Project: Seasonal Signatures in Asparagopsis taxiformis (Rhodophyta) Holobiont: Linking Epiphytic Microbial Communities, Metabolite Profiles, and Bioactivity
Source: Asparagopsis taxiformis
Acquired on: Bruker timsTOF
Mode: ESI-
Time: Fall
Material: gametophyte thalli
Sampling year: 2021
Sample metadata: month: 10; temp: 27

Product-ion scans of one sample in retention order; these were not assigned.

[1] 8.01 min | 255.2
strong (>30%): 255.2

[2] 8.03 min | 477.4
strong (>30%): 227.2
medium (5-30%): 228.2 477.4

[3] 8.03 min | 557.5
strong (>30%): 227.2
medium (5-30%): 228.2
weak (<5%): 126.9 203.3

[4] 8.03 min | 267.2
strong (>30%): 227.2

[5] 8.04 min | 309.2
strong (>30%): 227.2

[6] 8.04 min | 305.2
strong (>30%): 203.1 219.1 289.2 290.2 305.2

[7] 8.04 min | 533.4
strong (>30%): 227.2
medium (5-30%): 126.9 228.2
weak (<5%): 116.9 229.2

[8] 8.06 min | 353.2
strong (>30%): 209.1

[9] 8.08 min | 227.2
strong (>30%): 227.2
weak (<5%): 209.2 227.2

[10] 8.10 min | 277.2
strong (>30%): 277.2

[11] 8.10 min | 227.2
strong (>30%): 227.2
weak (<5%): 115.1 188.9 196.2 209.2

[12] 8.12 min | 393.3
strong (>30%): 220.1 231.2 232.2 247.2
medium (5-30%): 221.2 237.1

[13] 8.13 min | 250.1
strong (>30%): 250.1

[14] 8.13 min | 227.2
strong (>30%): 227.2
weak (<5%): 210.2 220.4

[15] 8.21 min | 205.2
strong (>30%): 205.2

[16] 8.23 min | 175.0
strong (>30%): 160.0

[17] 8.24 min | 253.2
strong (>30%): 253.2

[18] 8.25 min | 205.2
strong (>30%): 205.2
weak (<5%): 189.1 205.1

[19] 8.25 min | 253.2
strong (>30%): 253.2
medium (5-30%): 206.2

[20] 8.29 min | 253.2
strong (>30%): 253.2
weak (<5%): 206.2

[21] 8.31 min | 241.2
strong (>30%): 241.2

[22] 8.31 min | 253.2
strong (>30%): 253.2
weak (<5%): 206.2

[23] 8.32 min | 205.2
strong (>30%): 205.2
weak (<5%): 189.1 190.1

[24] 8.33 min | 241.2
strong (>30%): 241.2

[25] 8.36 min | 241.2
strong (>30%): 241.2
medium (5-30%): 229.0

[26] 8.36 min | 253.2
strong (>30%): 253.2
medium (5-30%): 235.2

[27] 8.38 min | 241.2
strong (>30%): 241.2

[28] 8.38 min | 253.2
strong (>30%): 253.2

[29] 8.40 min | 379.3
strong (>30%): 176.1

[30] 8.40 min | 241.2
strong (>30%): 241.2
